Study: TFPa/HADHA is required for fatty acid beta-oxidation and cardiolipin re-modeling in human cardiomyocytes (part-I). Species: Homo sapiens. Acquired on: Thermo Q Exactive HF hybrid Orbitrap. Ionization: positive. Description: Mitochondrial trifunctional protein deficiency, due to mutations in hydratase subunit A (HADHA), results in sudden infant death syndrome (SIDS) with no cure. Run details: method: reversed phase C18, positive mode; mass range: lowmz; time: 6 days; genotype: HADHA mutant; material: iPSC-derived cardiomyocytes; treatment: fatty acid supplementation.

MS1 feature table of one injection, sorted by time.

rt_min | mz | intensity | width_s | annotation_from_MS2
10.72 | 960.8942 | 5.1e6 | 6 |
10.72 | 369.3513 | 4.1e6 | 5 |
10.72 | 934.8782 | 3.8e6 | 4 |
10.72 | 219.1962 | 2.9e6 | 5 |
10.72 | 577.5178 | 2.9e6 | 4 |
10.76 | 902.8166 | 2.1e8 | 5 | TG 54:3, C57H104O6 [M+NH4]+
10.76 | 149.0233 | 2.7e7 | 3 | C8H5O3+
10.76 | 972.8950 | 1.2e7 | 5 |
10.76 | 907.7718 | 8.9e6 | 5 | C57H104O6 [M+Na]+
10.76 | 978.8481 | 4.6e6 | 13 | TG 60:7, C63H108O6 [M+NH4]+
10.76 | 986.9098 | 4.0e6 | 5 |
10.80 | 163.1327 | 3.2e6 | 7 |
10.84 | 131.1623 | 3.3e6 | 12 |
10.84 | 149.0233 | 4.0e7 | 5 | C8H5O3+
10.87 | 933.7879 | 6.9e6 | 6 | C59H106NaO6+
10.87 | 163.1328 | 3.3e6 | 5 |
10.88 | 928.8326 | 3.9e7 | 5 | TG 56:4, C59H106O6 [M+NH4]+
10.90 | 149.0233 | 3.6e7 | 4 | C8H5O3+
10.90 | 163.1328 | 3.2e6 | 3 |
10.91 | 954.8482 | 2.9e7 | 6 | TG 58:5, C61H108O6 [M+NH4]+
10.91 | 869.8327 | 8.7e6 | 4 |
10.91 | 959.8036 | 5.9e6 | 7 |
10.95 | 980.8638 | 4.3e6 | 8 | TG 60:6, C63H110O6 [M+NH4]+
10.97 | 149.0234 | 3.7e7 | 5 | C8H5O3+
11.04 | 301.1410 | 8.2e6 | 9 |
11.05 | 149.0233 | 3.5e7 | 4 | C8H5O3+
11.06 | 131.1623 | 3.5e6 | 9 |
11.06 | 1006.8795 | 2.9e6 | 6 | TG 62:7, C65H112O6 [M+NH4]+
11.08 | 883.7720 | 6.0e6 | 7 | C55H104O6 [M+Na]+
11.09 | 141.0003 | 3.6e6 | 51 |
11.11 | 878.8168 | 1.1e8 | 5 | TG 52:1, C55H104O6 [M+NH4]+
11.11 | 852.8011 | 2.7e7 | 4 |
11.11 | 974.9104 | 7.0e6 | 6 |
11.11 | 948.8945 | 6.9e6 | 5 |
11.11 | 904.8324 | 1.3e8 | 4 | TG 54:2, C57H106O6 [M+NH4]+
11.11 | 930.8476 | 3.4e7 | 6 |
11.11 | 962.9097 | 2.6e6 | 5 |
11.13 | 909.7875 | 8.6e6 | 7 | C57H106O6 [M+Na]+
11.13 | 988.9262 | 3.1e6 | 6 |
11.14 | 163.1328 | 3.2e6 | 20 |
11.15 | 149.0233 | 3.5e7 | 4 | C8H5O3+
11.16 | 935.8034 | 2.8e6 | 14 |
11.18 | 149.0233 | 3.6e7 | 6 | C8H5O3+
11.21 | 367.3357 | 9.8e6 | 3 |
11.21 | 722.6811 | 3.1e6 | 4 |
11.24 | 956.8638 | 1.7e7 | 4 | TG 58:4, C61H110O6 [M+NH4]+
11.24 | 982.8793 | 5.8e6 | 5 | TG 60:5, C63H112O6 [M+NH4]+
11.25 | 836.8065 | 6.0e6 | 4 | C53H102O5 [M+NH4]+
11.25 | 862.8221 | 4.6e6 | 4 | C55H104O5 [M+NH4]+
11.25 | 961.8191 | 4.4e6 | 5 |
11.28 | 149.0233 | 3.6e7 | 5 | C8H5O3+
11.29 | 131.1623 | 3.6e6 | 8 |
11.37 | 149.0233 | 4.3e7 | 3 | C8H5O3+
11.39 | 413.2660 | 3.1e6 | 11 |
11.40 | 301.1409 | 1.4e7 | 11 |
11.40 | 163.1328 | 3.2e6 | 9 |
11.43 | 131.1623 | 3.5e6 | 8 |
11.45 | 932.8637 | 1.6e7 | 5 | TG 56:2, C59H110O6 [M+NH4]+
11.45 | 958.8792 | 6.4e6 | 5 | TG 58:3, C61H112O6 [M+NH4]+
11.45 | 937.8191 | 3.7e6 | 5 |
11.48 | 158.0270 | 1.2e7 | 130 |
11.48 | 141.0004 | 3.6e6 | 44 |
11.48 | 149.0233 | 4.5e7 | 4 | C8H5O3+
11.48 | 163.1328 | 3.1e6 | 13 |
11.49 | 906.8481 | 2.7e7 | 5 | TG 54:1, C57H108O6 [M+NH4]+
11.49 | 880.8325 | 1.1e7 | 5 | TG 52:0, C55H106O6 [M+NH4]+
11.49 | 366.2637 | 1.0e7 | 51 | C21H36NO4+
11.49 | 911.8034 | 6.0e6 | 5 |
11.49 | 959.8823 | 5.0e6 | 5 |
11.49 | 380.2793 | 4.3e6 | 27 | C22H38NO4+
11.49 | 934.8707 | 4.1e6 | 5 |
11.52 | 131.1623 | 3.6e6 | 12 |
11.53 | 149.0233 | 3.8e7 | 6 | C8H5O3+
11.58 | 984.8945 | 2.5e6 | 5 | TG 60:4, C63H114O6 [M+NH4]+
11.60 | 369.3515 | 8.5e8 | 6 | C27H45+
11.60 | 243.2106 | 4.9e6 | 5 | C18H27+
11.60 | 175.1481 | 3.2e6 | 5 | C13H19+
11.60 | 724.6969 | 2.7e8 | 5 | CE 22:1, C49H86O2 [M+NH4]+
11.60 | 161.1324 | 5.6e6 | 5 | C12H17+
11.60 | 147.1168 | 3.6e6 | 5 | C11H15+
11.60 | 386.3776 | 3.0e6 | 4 | C27H48N+
11.60 | 135.1168 | 2.8e6 | 5 |
11.60 | 257.2262 | 2.8e6 | 5 |
11.61 | 149.0233 | 3.4e7 | 4 | C8H5O3+
11.61 | 729.6517 | 1.8e7 | 6 |
11.61 | 1076.0139 | 1.0e7 | 6 |
11.61 | 181.1707 | 2.6e6 | 5 |
11.64 | 864.8379 | 7.1e6 | 3 | C55H106O5 [M+NH4]+
11.64 | 838.8215 | 2.9e6 | 3 | C53H108NO5+
11.70 | 163.1328 | 3.3e6 | 4 |
11.76 | 163.1328 | 3.1e6 | 4 |
11.78 | 960.8950 | 3.6e6 | 4 | TG 58:2, C61H114O6 [M+NH4]+
11.78 | 934.8794 | 2.6e6 | 4 |
11.80 | 149.0233 | 4.3e7 | 10 | C8H5O3+
11.80 | 131.1623 | 3.6e6 | 7 |
11.83 | 413.2661 | 3.0e6 | 27 |
11.85 | 149.0233 | 4.9e7 | 6 | C8H5O3+
11.85 | 301.1409 | 1.2e7 | 27 |
11.85 | 163.1328 | 3.2e6 | 4 |
11.92 | 131.1623 | 3.9e6 | 5 |
